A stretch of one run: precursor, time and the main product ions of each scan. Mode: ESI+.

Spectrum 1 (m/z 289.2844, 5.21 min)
287.1315,54 273.2165,100 273.1943,63 272.9549,57 267.8704,51 265.0642,67 246.9556,51 243.0254,55 230.2449,63 220.9363,66 217.2050,73 163.8759,69 140.1051,75 131.0000,76 128.1080,64 121.1255,76 120.9526,69 96.0858,82

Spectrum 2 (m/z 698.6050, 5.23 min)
695.2092,62 675.3647,71 648.1868,59 641.3409,78 641.2855,58 559.7541,57 540.3469,59 502.5730,58 453.0640,61 451.0292,72 447.2173,62 417.1948,68 411.1412,77 403.2078,58 351.1751,58 325.1146,100 245.1298,58 107.0854,91

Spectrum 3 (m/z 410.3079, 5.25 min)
404.1873,59 374.7002,60 373.2880,63 370.2611,60 369.3466,65 362.1586,59 357.2491,63 324.9783,62 299.6797,62 296.1151,59 292.1873,79 288.1236,59 251.2011,69 242.9540,76 205.0008,59 196.1225,100 162.9246,54 105.0710,84

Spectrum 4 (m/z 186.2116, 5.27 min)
164.1130,57 163.8022,79 162.0042,60 156.1406,61 153.0573,56 146.0885,17 145.1042,64 144.0945,39 143.9966,64 142.9622,56 142.1189,44 140.1052,50 131.0707,100 128.1058,76 126.9667,47 122.0844,84 117.9366,56

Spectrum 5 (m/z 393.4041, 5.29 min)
382.2992,19 353.2929,24 351.0562,19 350.1658,28 340.7689,19 335.3000,29 316.8945,19 291.1919,23 283.2575,19 270.2715,24 268.2638,100 231.9510,31 218.1652,23 204.1672,21 201.8397,19 145.0275,19 126.0525,25 122.0668,19

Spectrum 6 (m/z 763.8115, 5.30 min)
761.4012,40 760.4897,36 754.4332,41 618.8027,37 601.3077,43 485.2578,40 482.8895,36 459.2646,54 438.2919,50 438.1903,39 438.1086,46 437.1943,100 417.2685,50 413.2665,35 393.3031,39 333.9131,36 220.9483,40 165.0904,39

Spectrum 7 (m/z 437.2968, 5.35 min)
435.2643,91 400.2247,33 399.2978,32 393.2141,32 390.9527,32 375.0083,41 372.2392,36 371.2377,100 354.8837,33 303.1582,34 300.7104,41 294.2041,36 291.1304,43 291.0489,41 290.1298,40 257.9086,47 132.9887,61 99.0435,41

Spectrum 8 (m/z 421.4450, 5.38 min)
419.2754,13 419.2348,14 413.7033,11 412.1790,10 383.4008,12 375.1897,10 363.1562,27 361.9884,13 341.1624,10 333.2407,10 319.2790,22 318.2779,100 288.1575,9 201.0038,10 152.0987,10 146.9989,12 143.0597,10 129.0489,12

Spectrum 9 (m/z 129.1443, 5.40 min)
113.9624,100 100.0222,51

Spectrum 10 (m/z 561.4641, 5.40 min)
559.3597,86 559.3120,93 558.2444,75 541.1199,77 539.9680,82 509.9962,89 498.1316,100 472.1845,80 453.3269,71 421.4814,80 397.2175,95 368.4525,88 332.9466,95 321.1340,80 270.8782,73 265.0967,84 138.0777,88 109.1107,95

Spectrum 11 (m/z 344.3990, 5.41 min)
342.3094,24 327.2998,26 309.2949,43 308.2944,100 308.2026,22 306.2730,23 299.1531,20 292.1602,28 291.2808,27 276.2754,23 275.2280,22 263.2693,18 241.2452,21 241.1649,17 225.2295,28 156.9812,19 156.1745,21 105.0690,24

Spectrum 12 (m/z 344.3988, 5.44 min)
326.3005,34 316.1545,28 313.1439,35 308.2925,100 302.9609,28 296.3000,28 293.2290,39 291.2766,30 278.2821,32 240.2343,24 237.2168,32 225.2168,30 216.1039,30 187.9913,25 179.1391,33 163.0797,43 150.1444,37 111.1234,39

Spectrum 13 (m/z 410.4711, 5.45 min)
405.0957,72 395.2725,87 393.3483,72 388.2664,68 383.1123,68 380.0496,70 371.9629,98 353.0718,100 352.9410,83 317.1280,70 278.2464,75 265.0317,83 251.8542,80 250.1174,88 233.1978,80 172.9041,83 156.8565,75 131.0842,73

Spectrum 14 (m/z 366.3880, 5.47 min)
364.2099,57 341.2277,50 325.2043,40 323.1220,47 318.3480,65 311.1330,59 307.1518,100 305.9186,72 297.0813,83 267.0698,62 265.1775,43 261.9731,55 249.1020,79 239.2928,62 172.0678,79 131.0842,90 107.9664,57 106.0830,64

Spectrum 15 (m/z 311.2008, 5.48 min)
287.0741,38 272.8891,29 271.2547,35 269.2725,31 268.2613,31 254.2439,31 254.1773,50 252.2270,13 236.1850,34 209.1093,31 207.1659,34 206.8539,28 190.0758,31 188.0104,26 143.0834,31 142.9386,100 119.0780,44 107.0875,41

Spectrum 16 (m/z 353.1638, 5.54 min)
351.2130,12 351.1777,10 338.2646,15 331.3003,15 315.1576,12 313.3059,13 313.1263,11 312.1348,14 311.1253,100 308.2025,11 267.0245,24 249.8470,15 236.1301,11 225.2365,5 225.1499,15 224.7530,11 155.8316,13 151.8706,11

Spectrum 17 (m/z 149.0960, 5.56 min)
147.0921,68 139.0544,52 138.1759,41 135.1059,37 130.0079,100 123.9659,55 105.0343,46 104.8774,44

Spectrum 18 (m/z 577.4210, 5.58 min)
575.3428,6 553.1695,6 467.2643,7 415.1414,5 401.1851,6 313.1252,7 312.1227,15 311.1255,100 293.2121,5 292.1229,6 235.2108,6 155.0874,6 155.0676,6 142.9399,6 131.9240,5 124.9302,6 102.0683,5 91.9880,5

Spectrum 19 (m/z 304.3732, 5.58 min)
301.3770,68 288.1981,44 285.2837,60 284.2831,30 267.2945,38 247.1278,30 224.2642,44 212.2400,43 200.1782,100 136.1093,68 135.1128,55 91.0572,52

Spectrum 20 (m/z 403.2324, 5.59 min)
398.1342,36 382.1630,37 381.1223,34 380.1198,57 358.1977,42 345.2350,37 323.1340,40 318.9237,31 311.1206,36 305.0982,38 282.1526,31 243.1589,34 223.1096,42 194.9291,34 142.9360,34 139.9639,34 118.0468,34 113.9639,100

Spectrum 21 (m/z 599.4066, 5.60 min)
597.3617,53 597.1283,35 571.2947,31 566.3405,30 565.3276,27 555.1693,30 510.3466,27 337.2553,28 335.1430,32 311.1238,100 310.9331,30 266.1116,32 261.9217,33 244.0034,31 231.0789,27 226.8908,38 142.9431,30 133.1035,26

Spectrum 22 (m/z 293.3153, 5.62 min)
291.2291,20 291.1816,15 273.2181,29 256.2914,5 205.1292,21 162.8029,17 161.1366,15 160.1327,100 147.0472,22 142.1284,18 112.9028,12 112.1135,6 105.0344,15 99.0614,14

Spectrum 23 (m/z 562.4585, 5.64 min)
560.3271,80 560.2866,78 547.8148,74 542.3379,98 520.2472,91 503.3007,76 427.7051,93 427.2292,85 414.7603,83 399.2783,80 373.2267,98 373.1922,80 320.2433,96 272.8400,78 258.2701,82 228.1304,76 193.9607,100 185.0404,76

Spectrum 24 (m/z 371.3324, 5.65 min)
369.2936,52 369.2668,38 369.0986,43 361.7805,58 351.2502,40 331.1847,38 311.1251,100 273.2051,46 269.2696,48 268.2584,53 265.1941,47 190.1145,38 189.1117,52 165.9662,51 161.1317,47 143.1051,50 127.1147,38 95.0880,49

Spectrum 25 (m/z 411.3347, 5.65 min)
411.3354,60 409.2921,76 408.1054,66 390.6701,74 390.1944,67 295.2259,76 293.0488,62 269.0770,71 263.9804,62 257.0342,81 219.2009,67 219.1244,74 214.0586,69 209.1297,100 143.0670,78 138.1362,67 97.0675,90 95.0880,91

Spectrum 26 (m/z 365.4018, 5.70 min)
363.7508,84 363.1667,71 349.2577,38 343.1640,95 335.2013,59 316.9227,60 305.2371,64 300.2105,62 269.0246,16 249.1430,84 226.9508,62 212.1095,79 186.0730,67 158.9693,97 153.0474,59 145.0681,91 132.9888,100

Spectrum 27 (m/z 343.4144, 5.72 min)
341.2601,9 327.3067,9 326.2992,11 326.1954,12 325.3120,19 305.2439,9 283.2876,6 282.2772,100 281.2749,8 280.1082,5 261.0529,7 258.8426,7 256.2411,12 255.2428,16 171.0801,7 138.9346,9 105.0384,10 101.8753,9

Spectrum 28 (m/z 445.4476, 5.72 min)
443.2875,87 443.2414,61 440.2305,83 436.1903,94 423.1658,80 422.1227,100 411.2744,65 406.9721,61 379.1890,72 378.9875,78 376.6786,89 364.7303,61 343.2707,59 342.2945,65 279.2331,63 242.9292,68 192.9505,74 135.1173,89

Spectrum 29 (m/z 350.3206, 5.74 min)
348.1877,17 333.2372,19 328.1571,20 314.1342,10 311.1298,14 304.0911,14 302.2065,14 290.0928,18 261.1849,17 261.0177,17 260.2147,11 258.8524,20 241.0012,11 147.0761,16 142.0311,18 141.0370,23 140.0384,100 117.0695,23

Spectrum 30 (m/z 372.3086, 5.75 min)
369.3087,48 369.1443,32 355.1652,67 355.0715,45 351.3880,51 333.9713,33 327.1414,52 327.0983,46 325.3230,33 310.1198,48 307.1870,46 269.2792,56 268.2632,34 236.1333,51 212.8695,29 207.1346,44 162.0165,100 127.0788,67

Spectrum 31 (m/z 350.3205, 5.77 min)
320.8667,32 291.0221,25 281.1317,26 267.9194,18 263.0081,24 249.1493,24 248.8793,20 233.9887,15 229.1112,25 218.1974,30 173.9103,19 147.1123,13 140.0360,100 135.1729,39

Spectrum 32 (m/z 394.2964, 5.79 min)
392.2488,87 391.2599,93 378.9646,67 377.8847,100 354.0860,78 351.9477,69 334.8918,87 333.1902,73 329.1310,98 325.1387,69 319.1653,73 297.1844,67 293.1780,80 289.2224,98 223.9127,76 210.9751,73 160.1179,82 111.1171,93

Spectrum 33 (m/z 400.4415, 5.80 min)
398.3167,83 378.1826,83 355.6978,85 355.1516,71 353.1619,71 352.1530,78 343.1124,73 319.1262,83 307.9721,59 305.1711,81 299.1669,63 283.2876,85 281.2511,91 218.9269,80 218.0211,68 208.2270,86 202.9720,100 122.1064,69

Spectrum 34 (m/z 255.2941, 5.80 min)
253.1718,82 253.1380,100 239.7333,45 237.9437,36 237.7964,32 235.2108,41 228.9997,44 225.0515,41 223.0947,45 209.1957,65 208.1725,49 207.1775,35 198.9526,43 168.0386,50 163.8989,45 131.0046,56 107.0052,22 99.0238,40

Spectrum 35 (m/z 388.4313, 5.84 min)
386.3203,100 372.2278,43 365.1979,68 355.1799,51 333.2478,69 328.2614,48 323.9318,57 312.1306,48 304.1707,41 301.9089,48 301.1695,55 269.2398,39 250.1394,60 242.1142,32 229.1411,45 219.1358,52 179.1763,12 121.1036,72

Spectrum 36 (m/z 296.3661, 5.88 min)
294.2385,21 294.2032,67 288.9755,71 279.2033,53 267.1481,76 263.8800,48 260.1152,47 258.2445,40 257.2415,28 254.2790,55 239.2406,72 225.1142,57 192.8152,100 189.0459,52 109.1045,59

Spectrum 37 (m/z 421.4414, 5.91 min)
419.4227,49 419.2744,100 411.7227,54 361.1750,49 357.1403,49 340.2216,53 325.1507,66 322.2939,53 320.3025,77 318.2713,58 313.1827,47 306.9464,55 304.2924,55 297.3182,66 264.1904,74 200.1218,52 161.0558,55 133.1036,64

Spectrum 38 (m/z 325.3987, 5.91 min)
323.1375,70 313.1158,72 309.3109,86 297.2976,65 291.1680,61 282.9796,75 281.2893,79 267.2754,67 254.0918,70 239.1637,89 223.2165,81 195.1930,86 195.1346,100 195.0318,93 193.9358,65 180.9064,60 142.9371,89 142.1023,79

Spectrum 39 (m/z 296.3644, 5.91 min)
294.2432,100 294.1975,41 280.2316,45 279.2266,42 276.1662,45 271.9993,48 257.2433,44 255.2285,59 253.0115,44 239.2326,67 237.1096,44 221.2411,52 208.9656,68 187.1630,46 160.1380,73 158.9618,54 121.0993,64 90.9812,42

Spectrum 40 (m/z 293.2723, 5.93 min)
291.1909,59 279.0571,100 277.2293,67 273.2190,65 267.2392,62 257.7459,59 237.9928,56 229.0750,76 204.2496,77 165.0958,86 161.1417,73 160.1326,94 153.0893,83 140.1075,50 128.9856,58 119.0889,73 100.0740,80 82.0726,67

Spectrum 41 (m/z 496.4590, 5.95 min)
478.3194,39 449.6909,40 377.1501,38 367.1627,40 358.2880,38 343.2598,39 304.1570,44 263.2081,43 241.1957,40 226.8939,48 224.1092,42 220.9925,40 185.0786,41 184.0718,100 166.0607,37 135.1174,45 124.9977,97 104.1087,45

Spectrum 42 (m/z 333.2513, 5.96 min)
331.1933,12 330.3412,10 325.1112,9 304.1882,8 273.1452,7 254.2198,15 253.2132,100

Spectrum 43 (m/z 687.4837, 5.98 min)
683.4185,33 665.4318,21 645.8431,35 628.3961,22 583.3896,22 528.4475,22 497.2894,23 485.4148,27 445.2668,21 413.2496,25 356.1532,36 355.1487,100 333.2112,26 266.1860,23 253.2169,27 243.1647,22 144.0751,32 142.9358,64

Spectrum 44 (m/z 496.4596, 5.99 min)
493.3199,65 475.1893,62 474.1359,75 463.3108,71 457.1556,62 438.2744,75 411.8150,62 407.1084,57 385.1126,76 372.7302,94 356.1628,78 218.1089,100 204.1469,62 184.8616,57 184.0679,81 175.1192,89 125.0991,62 124.9989,57

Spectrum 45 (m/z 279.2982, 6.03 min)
277.2154,70 239.9983,100 235.8918,70 233.0431,74 223.1690,100 223.0026,67 203.0117,75 195.1013,72 193.1580,74 184.7861,9 151.1457,51 146.1125,60 107.0834,67 105.0670,67 96.0937,67 91.0610,86

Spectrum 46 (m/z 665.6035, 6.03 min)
663.3792,35 649.3630,36 596.4578,45 585.2277,34 486.4155,39 467.3030,41 455.2990,34 418.1264,35 400.4441,50 360.1019,39 355.1502,100 315.0037,35 298.2762,32 291.1613,35 250.1270,35 199.1239,47 169.1391,32 117.0889,33

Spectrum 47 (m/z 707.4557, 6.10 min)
704.8799,34 693.6047,25 674.9149,29 581.3828,23 549.3429,25 419.1152,22 395.1696,24 365.1370,100 364.6999,25 314.3667,24 257.8160,26 254.1392,28 234.1438,30 230.9185,27 223.1212,27 210.1117,50 207.7792,25 102.0661,25

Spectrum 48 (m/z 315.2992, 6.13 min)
313.2227,100 294.7984,80 286.2893,51 225.2753,67 161.1013,84 143.1097,98 135.0064,80 106.0830,63 105.0343,75

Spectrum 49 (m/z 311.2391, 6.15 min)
309.1254,19 296.2247,16 292.1601,27 282.9727,16 272.9089,19 268.1604,23 243.0285,23 162.0978,32 161.0966,71 160.8993,26 153.0227,20 146.0716,15 139.1224,24 136.1230,24 136.0464,40 135.0438,100 133.1035,27 107.0504,24

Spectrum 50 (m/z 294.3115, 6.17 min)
292.2278,16 286.1442,19 277.2150,28 252.9130,18 247.1086,24 246.1025,27 230.1873,18 228.9603,27 185.1240,25 161.1377,34 160.1367,100 159.9540,28 150.8374,25 147.8709,24 138.9275,20 119.0866,17 107.0689,11 77.8947,27

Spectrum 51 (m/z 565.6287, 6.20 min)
563.3574,30 563.3260,31 563.1237,42 511.1828,45 508.2628,30 506.2686,30 505.1724,30 502.9567,32 333.2514,33 321.2515,31 306.2215,39 294.2368,100 293.2221,33 293.1982,30 239.7855,38 236.1300,41 193.1080,38 192.1057,29

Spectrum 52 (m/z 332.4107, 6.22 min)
313.3236,17 297.2256,16 294.2385,20 289.1582,18 251.0688,21 246.2559,21 240.2697,15 215.0756,15 214.2448,20 212.2313,22 192.1279,17 147.9485,19 136.1114,22 119.0864,100 117.0739,23 107.0526,24 104.0619,18 91.0534,21

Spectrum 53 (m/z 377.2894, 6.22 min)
375.1898,12 356.8659,12 337.2043,8 330.1425,11 321.0272,16 320.1686,13 300.2106,7 299.2495,14 298.2445,22 297.8247,12 297.2416,100 295.6874,9 279.1568,8 278.1438,14 264.8862,10 233.1555,14 182.9676,10 156.8915,7

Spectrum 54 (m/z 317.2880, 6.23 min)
315.3414,39 315.2266,100 315.1526,42 315.0977,46 315.0094,45 308.1220,55 283.2072,14 283.1135,42 281.0650,38 275.9845,45 254.2917,44 242.0711,59 242.0216,45

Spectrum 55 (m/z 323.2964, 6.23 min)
321.2460,100 321.1555,33 303.2971,51 270.1975,48 263.2567,22 195.1375,27 160.1355,48

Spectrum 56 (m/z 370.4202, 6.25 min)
368.3648,35 368.2808,74 368.1513,76 353.2704,37 352.1792,59 344.9098,50 335.2634,67 331.1628,41 313.2567,59 310.3035,69 310.2905,100 303.1135,48 283.2823,69 249.9635,72 203.1790,93 175.1537,93 153.8312,63 100.1118,85

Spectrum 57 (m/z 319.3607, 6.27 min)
317.2082,100 317.1578,23 317.0838,17 300.1417,17 281.2451,21 273.1787,14 257.2415,12 232.1055,13 189.1527,17 181.1233,20 169.1909,20 162.1435,12 160.0424,20 154.0954,25 151.0943,44 117.9928,21 81.0161,33

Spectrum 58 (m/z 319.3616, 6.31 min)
317.8343,57 317.1991,84 317.1318,43 209.1123,29 151.0968,100 133.0829,81 83.9361,86

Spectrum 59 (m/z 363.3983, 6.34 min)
361.2431,33 352.2950,42 345.2387,33 337.1605,38 336.8866,41 332.8196,48 319.3716,40 270.7604,44 265.0255,36 263.1631,36 258.2445,61 219.2775,27 209.0375,50 195.1235,85 177.1149,100 133.0875,38 131.0024,42 107.0711,36

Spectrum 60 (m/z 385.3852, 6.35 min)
383.2568,65 371.1693,67 364.1875,63 347.1193,100 329.2068,70 326.0699,47 319.2223,84 233.8396,91 216.8637,12 187.0650,98

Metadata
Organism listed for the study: Homo sapiens
MS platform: maXis
Data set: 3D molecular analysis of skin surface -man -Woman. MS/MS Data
